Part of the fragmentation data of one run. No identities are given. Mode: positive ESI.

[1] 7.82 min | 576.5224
'242.0451': 38 | '250.8634': 29 | '267.2524': 33 | '292.3012': 35 | '294.3175': 52 | '308.8124': 43 | '321.3256': 37 | '335.3427': 37 | '336.3364': 49 | '360.8135': 32 | '363.3367': 60 | '377.3639': 471 | '378.3490': 36 | '381.3491': 34 | '393.3543': 48 | '395.3741': 322 | '405.3574': 94 | '423.3679': 270 | '471.2599': 32 | '491.4359': 47 | '508.4598': 84 | '576.5216': 999

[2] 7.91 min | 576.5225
'96.0809': 35 | '101.0865': 24 | '113.0644': 26 | '216.7819': 26 | '231.9863': 28 | '266.2239': 27 | '321.3266': 47 | '335.3423': 45 | '336.3343': 42 | '351.2700': 30 | '363.3371': 50 | '377.3640': 365 | '378.3499': 43 | '393.3596': 38 | '395.3742': 348 | '398.3730': 42 | '405.3602': 101 | '423.3686': 295 | '491.4320': 63 | '508.4562': 58 | '515.1929': 33 | '576.5218': 999

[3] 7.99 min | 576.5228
'96.0807': 30 | '128.9121': 23 | '268.3003': 32 | '292.3000': 39 | '294.3169': 41 | '335.3430': 39 | '351.3384': 32 | '360.3384': 26 | '363.3355': 29 | '365.3642': 33 | '377.3643': 541 | '378.3468': 34 | '395.3736': 322 | '405.3595': 112 | '423.3697': 318 | '491.4344': 44 | '508.4586': 45 | '576.5217': 999

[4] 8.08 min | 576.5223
'96.0810': 31 | '140.9382': 22 | '294.3182': 43 | '329.8442': 24 | '335.3423': 47 | '336.3347': 50 | '360.3383': 29 | '363.3378': 39 | '365.3650': 45 | '377.3640': 464 | '378.3494': 75 | '381.3480': 35 | '393.3584': 33 | '395.3736': 295 | '405.3578': 87 | '406.3418': 32 | '423.3692': 370 | '463.4346': 28 | '491.4319': 86 | '576.5212': 999

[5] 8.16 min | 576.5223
'96.0809': 43 | '152.0817': 19 | '216.8646': 23 | '220.2185': 17 | '229.1375': 19 | '294.3163': 47 | '296.9441': 20 | '321.3280': 27 | '335.3411': 45 | '336.3365': 45 | '363.3393': 52 | '365.3629': 35 | '377.3642': 417 | '378.3486': 82 | '381.3479': 27 | '393.3601': 26 | '395.3743': 314 | '405.3586': 86 | '423.3695': 347 | '468.2708': 22 | '491.4366': 50 | '508.4620': 36 | '576.5219': 999

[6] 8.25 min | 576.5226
'96.0807': 19 | '152.0819': 19 | '159.1356': 21 | '282.8838': 21 | '321.3252': 30 | '334.3184': 23 | '335.3446': 30 | '336.3386': 34 | '363.3394': 50 | '365.3654': 27 | '377.3641': 377 | '378.3490': 34 | '381.3491': 30 | '395.3745': 275 | '405.3585': 93 | '418.2604': 22 | '423.3693': 278 | '463.4382': 28 | '491.4335': 65 | '508.4597': 49 | '576.5219': 999

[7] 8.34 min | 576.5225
'96.0807': 42 | '126.8434': 18 | '138.8338': 18 | '143.9375': 18 | '152.0826': 19 | '294.3148': 26 | '303.0995': 19 | '321.3276': 33 | '334.3202': 27 | '335.3425': 41 | '336.3384': 37 | '353.3523': 26 | '361.3201': 20 | '363.3374': 48 | '377.3639': 440 | '378.3470': 42 | '381.3495': 37 | '393.3593': 25 | '395.3749': 253 | '398.3753': 30 | '405.3602': 69 | '406.3436': 20 | '423.3705': 302 | '427.6974': 20 | '463.4403': 36 | '491.4322': 68 | '508.4590': 45 | '576.5220': 999

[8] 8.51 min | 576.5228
'79.9208': 14 | '96.0809': 34 | '244.8781': 16 | '268.2984': 30 | '292.3008': 26 | '294.3160': 43 | '307.1447': 20 | '321.3275': 31 | '334.3211': 18 | '335.3421': 43 | '336.3385': 48 | '351.3361': 19 | '360.3376': 34 | '363.3367': 45 | '365.3680': 24 | '377.3644': 398 | '378.3498': 54 | '381.3476': 26 | '393.3588': 28 | '395.3749': 275 | '405.3578': 96 | '423.3696': 284 | '491.4319': 69 | '508.4587': 48 | '531.2824': 28 | '576.5222': 999

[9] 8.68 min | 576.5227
'96.0808': 21 | '152.0826': 15 | '195.1248': 16 | '268.3011': 17 | '292.2993': 29 | '294.3165': 54 | '321.3274': 50 | '334.3210': 22 | '335.3431': 62 | '336.3359': 57 | '361.3214': 44 | '363.3384': 48 | '365.3672': 26 | '377.3646': 470 | '378.3492': 40 | '380.3665': 17 | '381.3461': 39 | '393.3570': 27 | '395.3753': 306 | '398.3745': 21 | '405.3584': 93 | '406.3472': 31 | '423.3704': 313 | '491.4346': 71 | '508.4575': 53 | '576.5220': 999

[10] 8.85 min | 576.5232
'96.0806': 23 | '152.0820': 19 | '268.2992': 18 | '275.9932': 14 | '292.3005': 14 | '294.3164': 39 | '321.3293': 31 | '333.3261': 20 | '334.2429': 16 | '334.3209': 17 | '335.3421': 43 | '336.3360': 38 | '351.3374': 25 | '363.3380': 59 | '365.3644': 32 | '377.3645': 462 | '378.3490': 43 | '381.3481': 48 | '393.3591': 42 | '395.3749': 328 | '398.3755': 37 | '405.3600': 95 | '406.3459': 24 | '423.3698': 316 | '463.4384': 15 | '491.4336': 82 | '508.4596': 64 | '576.5218': 999

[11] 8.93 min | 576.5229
'96.0809': 25 | '128.1189': 12 | '268.2984': 18 | '292.3014': 27 | '294.3153': 35 | '321.3271': 28 | '333.3260': 18 | '335.3425': 45 | '336.3382': 25 | '351.3389': 26 | '353.3524': 14 | '361.3221': 18 | '363.3393': 50 | '365.3659': 34 | '377.3644': 442 | '377.6761': 12 | '378.3492': 32 | '381.3494': 29 | '393.3596': 36 | '395.3751': 283 | '398.3761': 29 | '405.3590': 79 | '406.3421': 15 | '423.3703': 301 | '423.4266': 16 | '491.4309': 49 | '508.4583': 57 | '576.5217': 999

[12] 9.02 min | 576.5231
'96.0808': 26 | '268.3001': 17 | '294.3163': 43 | '321.3283': 25 | '334.2419': 17 | '334.3214': 23 | '335.3433': 41 | '336.3347': 49 | '345.3300': 15 | '351.3372': 17 | '352.2516': 18 | '360.3367': 15 | '361.3220': 21 | '363.3395': 51 | '365.3651': 36 | '377.3645': 399 | '378.3485': 36 | '381.3480': 40 | '393.3582': 40 | '395.3752': 271 | '398.3746': 30 | '405.3576': 83 | '406.3420': 26 | '423.3699': 274 | '463.4391': 21 | '491.4327': 67 | '508.4602': 58 | '576.5220': 999

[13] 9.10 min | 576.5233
'96.0811': 22 | '167.1301': 11 | '268.2983': 15 | '292.3008': 18 | '294.3141': 48 | '321.3267': 29 | '334.2428': 21 | '335.3428': 48 | '336.3375': 33 | '351.3382': 24 | '352.2509': 16 | '361.3206': 21 | '363.3377': 46 | '365.3636': 40 | '377.3647': 439 | '378.3485': 34 | '381.3473': 43 | '393.3594': 31 | '395.3758': 266 | '398.3754': 25 | '405.3582': 72 | '406.3422': 31 | '423.3700': 294 | '440.3943': 21 | '463.4373': 14 | '491.4332': 65 | '508.4586': 37 | '576.5219': 999

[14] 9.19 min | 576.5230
'95.0856': 16 | '96.0810': 29 | '268.3015': 15 | '292.3007': 22 | '294.3168': 34 | '321.3264': 30 | '334.2390': 17 | '334.3254': 14 | '335.3413': 48 | '336.3369': 33 | '351.3380': 36 | '352.2519': 24 | '360.3361': 17 | '361.3221': 17 | '363.3368': 65 | '365.3651': 34 | '377.3641': 451 | '378.3485': 34 | '381.3480': 41 | '393.3587': 27 | '395.3750': 281 | '398.3748': 28 | '405.3587': 88 | '406.3420': 39 | '423.3701': 314 | '491.4320': 62 | '508.4578': 52 | '576.5215': 999

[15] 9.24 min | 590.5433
'124.0068': 72 | '282.3181': 34 | '334.2414': 125 | '335.3439': 61 | '348.2582': 57 | '349.3590': 42 | '350.3517': 33 | '352.2523': 106 | '366.2682': 55 | '391.3806': 416 | '395.3635': 38 | '407.3756': 53 | '409.3900': 264 | '412.3912': 51 | '419.3754': 93 | '437.3849': 358 | '505.4456': 56 | '572.4706': 40 | '590.5374': 999

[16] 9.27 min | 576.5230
'96.0808': 25 | '124.0061': 20 | '294.3165': 43 | '321.3275': 24 | '334.2394': 33 | '334.3224': 20 | '335.3430': 52 | '336.3362': 49 | '351.3359': 32 | '352.2516': 27 | '360.3373': 26 | '361.3223': 19 | '363.3386': 52 | '365.3647': 49 | '377.3645': 450 | '378.3494': 40 | '381.3485': 48 | '393.3604': 44 | '395.3748': 339 | '398.3757': 41 | '405.3582': 74 | '406.3449': 38 | '423.3698': 323 | '463.4355': 21 | '491.4349': 54 | '508.4588': 41 | '546.5109': 17 | '576.5215': 999

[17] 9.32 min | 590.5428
'81.0701': 28 | '91.9062': 36 | '96.0807': 53 | '124.0064': 75 | '153.1035': 26 | '308.3344': 31 | '334.2419': 94 | '335.3425': 66 | '348.2573': 63 | '350.3529': 62 | '352.2516': 117 | '363.3341': 30 | '370.8165': 27 | '377.3521': 47 | '379.3777': 28 | '391.3806': 397 | '392.3654': 38 | '407.3738': 63 | '409.3912': 265 | '412.3869': 49 | '419.3750': 61 | '420.3590': 36 | '437.3853': 275 | '505.4498': 50 | '522.4758': 44 | '560.5275': 27 | '572.4673': 36 | '590.5372': 999

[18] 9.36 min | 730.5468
'81.0700': 70 | '83.0858': 48 | '86.0964': 84 | '95.0854': 63 | '107.0852': 36 | '121.1014': 63 | '135.1164': 34 | '149.8969': 34 | '184.0735': 999 | '328.9403': 42 | '414.6910': 37 | '575.5040': 260 | '589.5228': 76 | '603.8853': 43 | '643.4902': 383 | '656.5200': 64 | '730.5554': 342

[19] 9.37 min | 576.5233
'81.0700': 29 | '115.0249': 21 | '294.3152': 28 | '321.3268': 41 | '334.2391': 50 | '335.3430': 29 | '336.3374': 35 | '352.2519': 57 | '361.3206': 24 | '363.3385': 33 | '365.3635': 39 | '377.3647': 399 | '378.3472': 30 | '381.3487': 50 | '393.3593': 45 | '395.3740': 293 | '396.7773': 25 | '398.3737': 43 | '405.3588': 78 | '406.3424': 39 | '423.3691': 318 | '491.4299': 61 | '508.4629': 29 | '576.5208': 999

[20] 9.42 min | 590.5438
'95.0856': 34 | '96.0810': 37 | '97.0669': 24 | '112.8973': 23 | '124.0065': 79 | '256.2651': 31 | '308.3290': 45 | '334.2411': 181 | '348.2572': 63 | '349.3571': 52 | '350.3563': 41 | '352.2532': 147 | '366.2677': 52 | '379.3776': 46 | '391.3795': 460 | '392.3629': 70 | '407.3762': 52 | '409.3904': 310 | '412.3899': 36 | '419.3762': 84 | '420.3604': 33 | '437.3856': 308 | '505.4467': 30 | '522.4771': 73 | '543.0450': 32 | '572.4709': 32 | '590.5375': 999

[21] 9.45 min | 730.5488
'81.0701': 35 | '83.0858': 36 | '86.0966': 101 | '91.9026': 23 | '95.0857': 61 | '97.1015': 32 | '113.0599': 38 | '121.1010': 26 | '124.9995': 28 | '135.1166': 27 | '149.1316': 21 | '184.0734': 999 | '199.1786': 22 | '376.3601': 23 | '389.2642': 55 | '479.0701': 24 | '575.5032': 177 | '589.5224': 95 | '643.4908': 506 | '656.5216': 77 | '730.5582': 297

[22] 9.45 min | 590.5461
'95.0853': 65 | '96.0814': 61 | '96.9111': 51 | '109.1012': 74 | '124.0064': 221 | '247.9949': 65 | '308.3334': 96 | '326.7229': 69 | '334.2417': 320 | '348.2571': 154 | '349.3593': 133 | '352.2519': 347 | '366.2678': 115 | '391.3801': 999 | '392.3662': 93 | '395.3634': 69 | '409.3905': 555 | '412.3888': 109 | '419.3783': 169 | '437.3852': 705 | '522.4729': 123 | '541.7476': 61

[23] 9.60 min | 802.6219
'88.9863': 39 | '91.9040': 86 | '95.8995': 38 | '140.0683': 519 | '146.9815': 90 | '184.0734': 102 | '243.9597': 46 | '348.8568': 49 | '377.3055': 55 | '417.2968': 203 | '620.4832': 49 | '681.5428': 999 | '685.5383': 95 | '715.5507': 191 | '740.6110': 70 | '802.6213': 582

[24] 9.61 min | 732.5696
'81.0702': 32 | '83.0859': 21 | '85.0285': 38 | '86.0967': 89 | '91.9054': 30 | '95.0857': 55 | '109.1015': 24 | '113.0600': 55 | '125.0001': 43 | '144.1024': 44 | '184.0735': 911 | '185.0770': 30 | '195.0031': 34 | '236.1492': 113 | '341.4115': 22 | '389.2672': 34 | '391.2814': 60 | '446.3864': 37 | '474.3827': 34 | '494.3508': 29 | '544.4491': 25 | '563.5049': 37 | '577.5200': 74 | '591.5364': 107 | '645.5063': 999 | '658.5364': 160 | '723.1270': 25 | '732.5759': 685

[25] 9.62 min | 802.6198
'91.9032': 111 | '140.0683': 936 | '146.9817': 118 | '167.9365': 57 | '184.0733': 212 | '212.8931': 47 | '274.0914': 52 | '291.7435': 57 | '377.3065': 93 | '382.1979': 61 | '417.2941': 295 | '619.4706': 87 | '681.5438': 999 | '685.5385': 89 | '715.5482': 244 | '740.6053': 175 | '802.6214': 737

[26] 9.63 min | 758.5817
'86.0966': 86 | '124.9998': 57 | '184.0735': 999 | '195.0029': 22 | '236.1493': 64 | '474.3777': 38 | '671.5223': 181 | '684.5506': 35 | '758.5918': 236

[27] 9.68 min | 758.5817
'86.0967': 84 | '125.0001': 45 | '184.0735': 999 | '236.1502': 75 | '456.3698': 21 | '474.3795': 25 | '671.5220': 197 | '684.5526': 36 | '758.5923': 262

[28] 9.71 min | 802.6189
'86.0967': 61 | '91.9030': 34 | '97.0725': 28 | '122.0581': 48 | '128.9050': 31 | '140.0683': 671 | '146.9819': 50 | '184.0738': 125 | '417.2988': 229 | '606.7264': 40 | '642.3417': 36 | '653.5443': 33 | '681.4291': 56 | '681.5437': 999 | '685.5398': 102 | '715.5525': 228 | '728.4757': 37 | '740.6129': 86 | '802.6223': 593

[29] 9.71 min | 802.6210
'86.0969': 65 | '140.0683': 845 | '146.9820': 105 | '184.0738': 172 | '236.2746': 39 | '417.2980': 313 | '549.2383': 55 | '619.4728': 81 | '681.5441': 999 | '685.5377': 109 | '715.5477': 284 | '740.6143': 128 | '802.6191': 705

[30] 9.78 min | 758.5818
'86.0966': 90 | '125.0000': 52 | '144.1022': 21 | '184.0735': 999 | '195.0032': 21 | '236.1497': 92 | '456.3687': 21 | '474.3759': 31 | '671.5212': 194 | '684.5530': 38 | '758.5914': 242

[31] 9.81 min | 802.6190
'86.0966': 34 | '91.9034': 27 | '122.0583': 28 | '140.0682': 812 | '146.9816': 30 | '184.0737': 152 | '189.9690': 24 | '329.0533': 31 | '377.3061': 69 | '384.3379': 32 | '417.2972': 242 | '545.5082': 27 | '653.5466': 34 | '681.5439': 999 | '685.5384': 62 | '699.5497': 43 | '715.5487': 308 | '740.6123': 106 | '802.6209': 660

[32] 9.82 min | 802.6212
'83.9102': 23 | '86.0966': 39 | '90.9814': 21 | '91.9039': 39 | '110.8795': 22 | '114.0891': 22 | '123.1159': 23 | '140.0683': 684 | '146.9821': 52 | '184.0741': 146 | '197.1212': 25 | '275.0863': 25 | '377.3046': 71 | '410.0937': 26 | '417.2975': 238 | '619.4665': 75 | '681.5437': 999 | '685.5389': 61 | '699.5544': 36 | '715.5516': 282 | '740.6168': 116 | '744.7267': 25 | '764.2256': 25 | '802.6188': 625

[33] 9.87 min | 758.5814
'86.0966': 102 | '124.9999': 42 | '184.0735': 999 | '236.1496': 81 | '474.3793': 36 | '671.5229': 171 | '684.5563': 35 | '758.5910': 220

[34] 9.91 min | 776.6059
'86.0912': 68 | '91.9063': 100 | '95.0857': 58 | '98.0967': 106 | '100.9700': 65 | '140.0682': 736 | '146.9820': 55 | '184.0735': 325 | '236.1494': 111 | '391.2802': 160 | '409.3765': 86 | '417.2959': 95 | '421.7548': 63 | '655.5260': 999 | '689.5264': 322 | '714.6005': 159 | '776.5982': 711

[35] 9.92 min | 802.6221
'86.0964': 42 | '122.0582': 35 | '140.0682': 658 | '146.9822': 52 | '184.0733': 151 | '377.3060': 49 | '399.2844': 22 | '417.2979': 258 | '436.3800': 21 | '619.4698': 48 | '653.5504': 29 | '681.5431': 999 | '685.5392': 73 | '699.5580': 28 | '715.5500': 254 | '734.4683': 22 | '740.6133': 98 | '802.6190': 530

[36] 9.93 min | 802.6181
'81.0698': 26 | '86.0966': 49 | '91.9044': 32 | '122.0577': 41 | '140.0682': 688 | '146.9819': 46 | '184.0736': 126 | '377.3068': 62 | '399.2838': 23 | '417.2975': 252 | '619.4711': 38 | '681.5427': 999 | '685.5408': 72 | '699.5560': 21 | '715.5508': 255 | '740.6205': 132 | '758.6289': 21 | '802.6183': 653

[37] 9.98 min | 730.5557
'81.0700': 34 | '83.0856': 24 | '85.0286': 32 | '86.0967': 54 | '95.0855': 33 | '97.1013': 23 | '109.1014': 22 | '113.0598': 62 | '121.1013': 25 | '124.9996': 32 | '184.0734': 511 | '367.2846': 47 | '389.2664': 117 | '402.2971': 27 | '575.5038': 142 | '589.5195': 57 | '643.4912': 999 | '656.5221': 216 | '730.5588': 579

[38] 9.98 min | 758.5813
'86.0966': 91 | '125.0000': 57 | '184.0735': 999 | '236.1495': 80 | '474.3803': 30 | '671.5223': 144 | '684.5541': 30 | '758.5905': 205

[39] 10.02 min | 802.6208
'86.0966': 56 | '91.9045': 24 | '114.0891': 23 | '122.0578': 40 | '140.0683': 720 | '146.9823': 36 | '184.0735': 224 | '377.3033': 72 | '399.2880': 23 | '417.2979': 279 | '619.4699': 50 | '681.5433': 999 | '685.5405': 67 | '699.5571': 37 | '715.5511': 261 | '740.6169': 115 | '802.6202': 563

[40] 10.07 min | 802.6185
'86.0965': 47 | '114.0888': 23 | '122.0577': 30 | '140.0682': 686 | '146.9814': 48 | '184.0735': 185 | '377.3048': 61 | '399.2876': 27 | '417.2977': 234 | '436.3767': 27 | '619.4721': 47 | '681.5426': 999 | '685.5358': 81 | '699.5525': 44 | '715.5520': 250 | '740.6161': 113 | '743.4516': 21 | '758.6275': 30 | '802.6196': 636

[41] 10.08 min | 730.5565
'81.0702': 28 | '85.0285': 32 | '86.0966': 40 | '95.0857': 29 | '113.0598': 71 | '184.0735': 364 | '367.2857': 32 | '389.2667': 118 | '391.2834': 23 | '402.2997': 32 | '575.5040': 125 | '589.5204': 40 | '643.4915': 999 | '656.5228': 201 | '730.5593': 588

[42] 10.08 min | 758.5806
'86.0966': 96 | '124.9999': 49 | '184.0735': 999 | '236.1496': 82 | '474.3811': 31 | '671.5225': 123 | '684.5541': 24 | '758.5911': 180

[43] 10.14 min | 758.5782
'86.0966': 108 | '124.9999': 51 | '184.0735': 999 | '236.1495': 92 | '474.3791': 35 | '671.5226': 116 | '684.5506': 21

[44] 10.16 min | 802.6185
'81.0700': 21 | '86.0965': 29 | '122.0577': 21 | '140.0683': 707 | '146.9817': 30 | '184.0735': 167 | '377.3063': 71 | '417.2981': 272 | '436.3803': 22 | '653.5428': 22 | '681.5430': 999 | '685.5373': 75 | '699.5521': 31 | '715.5504': 254 | '740.6179': 95 | '802.6183': 607

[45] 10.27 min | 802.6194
'86.0960': 25 | '140.0683': 671 | '146.9814': 20 | '184.0736': 121 | '377.3069': 64 | '399.2865': 27 | '417.2982': 267 | '653.5422': 21 | '681.5432': 999 | '685.5366': 55 | '699.5527': 38 | '715.5530': 246 | '740.6151': 113 | '802.6186': 548

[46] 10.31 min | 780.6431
'81.0701': 19 | '83.0857': 15 | '86.0967': 35 | '95.0856': 23 | '100.0757': 34 | '104.1071': 23 | '118.0863': 221 | '146.9819': 35 | '160.0972': 22 | '178.1077': 21 | '184.0734': 197 | '216.1232': 35 | '236.1495': 65 | '252.1444': 747 | '436.3791': 35 | '454.3890': 83 | '498.3791': 302 | '516.3895': 519 | '597.4855': 23 | '693.5069': 40 | '780.6373': 999

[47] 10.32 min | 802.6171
'114.0895': 21 | '122.0580': 24 | '140.0683': 667 | '184.0737': 103 | '377.3058': 52 | '399.2886': 29 | '417.2978': 247 | '605.5489': 28 | '681.5434': 999 | '685.5402': 64 | '699.5535': 39 | '715.5525': 267 | '740.6168': 108 | '802.6186': 571

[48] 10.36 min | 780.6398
'81.0701': 25 | '83.0857': 19 | '84.0809': 18 | '86.0966': 33 | '95.0856': 29 | '97.1014': 18 | '100.0758': 35 | '104.1071': 30 | '118.0863': 232 | '146.9819': 35 | '160.0971': 27 | '178.1079': 21 | '184.0735': 166 | '216.1231': 32 | '236.1496': 64 | '252.1444': 736 | '436.3787': 29 | '454.3890': 69 | '498.3792': 306 | '516.3896': 511 | '597.4874': 19 | '693.5056': 27 | '780.6373': 999

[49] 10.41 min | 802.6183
'81.0702': 34 | '83.0857': 32 | '86.0966': 24 | '95.0854': 47 | '97.1011': 27 | '109.1013': 21 | '122.0579': 34 | '140.0683': 714 | '184.0736': 179 | '313.2738': 43 | '339.2903': 61 | '341.3058': 57 | '367.3214': 43 | '377.3060': 51 | '399.2888': 37 | '417.2978': 265 | '433.2929': 22 | '436.3808': 20 | '605.5482': 81 | '653.5463': 23 | '681.5428': 999 | '685.5386': 89 | '699.5501': 41 | '715.5514': 279 | '740.6161': 143 | '802.6179': 698

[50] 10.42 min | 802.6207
'81.0701': 31 | '86.0967': 27 | '95.0855': 40 | '104.1071': 23 | '122.0576': 29 | '140.0683': 676 | '184.0737': 166 | '313.2729': 74 | '339.2913': 47 | '341.3044': 73 | '367.3198': 45 | '377.3063': 64 | '417.2977': 245 | '605.5506': 87 | '619.4715': 22 | '681.5433': 999 | '685.5392': 62 | '699.5554': 29 | '715.5531': 273 | '728.6125': 23 | '740.6154': 134 | '802.6187': 680

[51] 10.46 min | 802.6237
'81.0701': 34 | '83.0860': 37 | '85.1013': 21 | '86.0965': 60 | '95.0856': 65 | '97.1013': 28 | '109.1013': 23 | '114.0893': 25 | '122.0580': 26 | '140.0683': 750 | '146.9819': 52 | '184.0733': 284 | '313.2736': 72 | '339.2894': 90 | '341.3052': 106 | '367.3218': 43 | '377.3033': 54 | '399.2891': 37 | '417.2979': 304 | '605.5508': 121 | '619.4712': 62 | '681.5428': 999 | '685.5355': 86 | '699.5581': 25 | '715.5519': 277 | '740.6150': 112 | '758.6383': 21 | '802.6216': 642

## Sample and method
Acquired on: Q Exactive
Run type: blank
Project: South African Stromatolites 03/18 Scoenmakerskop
